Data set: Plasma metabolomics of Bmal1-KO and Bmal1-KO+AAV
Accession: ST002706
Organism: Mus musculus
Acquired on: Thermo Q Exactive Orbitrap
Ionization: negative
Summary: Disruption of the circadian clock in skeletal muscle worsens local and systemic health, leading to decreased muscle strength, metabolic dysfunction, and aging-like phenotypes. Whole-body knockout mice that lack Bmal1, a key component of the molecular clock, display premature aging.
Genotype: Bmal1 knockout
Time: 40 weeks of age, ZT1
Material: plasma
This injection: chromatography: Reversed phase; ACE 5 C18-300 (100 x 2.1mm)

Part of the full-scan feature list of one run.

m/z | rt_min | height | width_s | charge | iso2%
554.346 | 14.26 | 4.5e6 | 4 | 1 | 6
233.154 | 14.29 | 2.5e6 | 3 | 1 | 1
345.243 | 14.39 | 1.1e6 | 3 | 1 | 3
480.309 | 14.60 | 8.8e6 | 3 | 1 | 5
568.361 | 14.65 | 1.2e7 | 5 | 1 | 6
339.199 | 14.69 | 1.2e6 | 12 | 1 | -
269.131 | 14.76 | 1.2e6 | 97 | - | -
146.938 | 14.76 | 9.4e5 | 53 | - | -
636.348 | 14.80 | 1.4e6 | 10 | 1 | 8
568.361 | 14.85 | 6.7e7 | 6 | 1 | 6
311.201 | 14.93 | 9.9e5 | 3 | 1 | 3
594.377 | 14.93 | 5.0e6 | 5 | - | -
595.380 | 14.94 | 1.6e6 | 5 | - | -
399.275 | 15.21 | 1.3e7 | 3 | 1 | 4
389.246 | 15.21 | 2.2e6 | 3 | 1 | 32
250.145 | 15.32 | 1.0e6 | 3 | 1 | 2
399.275 | 15.38 | 1.0e6 | 3 | 1 | 4
301.217 | 15.41 | 7.1e6 | 3 | 1 | 2
582.377 | 15.49 | 1.3e6 | 6 | 1 | 7
277.217 | 15.55 | 7.7e6 | 2 | 1 | 2
395.219 | 15.81 | 3.1e6 | 4 | 1 | 4
327.232 | 15.81 | 7.3e7 | 3 | 1 | 3
655.472 | 15.81 | 1.0e6 | 2 | 1 | 11
303.233 | 15.92 | 2.9e6 | 3 | 1 | 3
253.217 | 16.01 | 3.9e6 | 3 | 1 | 2
391.261 | 16.04 | 2.5e6 | 4 | 1 | 31
401.290 | 16.05 | 6.4e6 | 4 | 1 | -
659.525 | 16.05 | 1.2e6 | 3 | 1 | 12
303.232 | 16.05 | 8.1e7 | 3 | 1 | 3
371.220 | 16.05 | 4.2e6 | 4 | 1 | -
329.248 | 16.19 | 4.1e6 | 3 | 1 | 3
196.984 | 16.24 | 3.6e6 | 5 | 1 | -
596.392 | 16.24 | 2.4e6 | 7 | 1 | 7
178.993 | 16.24 | 1.5e6 | 5 | 1 | -
347.220 | 16.30 | 3.3e6 | 5 | 1 | 3
279.232 | 16.30 | 6.4e7 | 4 | 1 | 2
559.472 | 16.31 | 1.0e6 | 3 | 1 | 8
325.238 | 16.31 | 2.4e6 | 4 | 1 | -
309.279 | 16.33 | 1.3e6 | 7 | 1 | 3
283.264 | 16.39 | 2.2e6 | 7 | 1 | 2
397.235 | 16.54 | 9.7e5 | 4 | 1 | 4
329.248 | 16.55 | 1.4e7 | 3 | 1 | 3
355.264 | 16.59 | 3.4e6 | 3 | 1 | 4
305.248 | 16.64 | 3.0e6 | 3 | 1 | 3
367.264 | 16.67 | 1.6e6 | 3 | 1 | 4
112.985 | 16.82 | 5.8e6 | 71 | 1 | -
305.248 | 16.90 | 1.7e6 | 2 | 1 | 3
331.264 | 16.91 | 3.2e6 | 3 | 1 | 4
826.560 | 17.00 | 1.2e6 | 58 | 1 | -
116.928 | 17.00 | 2.8e6 | 17 | - | -
465.304 | 17.00 | 1.5e6 | 8 | 1 | -
106.041 | 17.01 | 3.5e6 | 1 | - | -
146.938 | 17.01 | 3.4e6 | 1 | - | -
190.928 | 17.01 | 2.5e6 | 1 | - | -
83.025 | 17.01 | 1.6e6 | 1 | - | -
84.009 | 17.02 | 2.2e6 | 5 | 1 | -
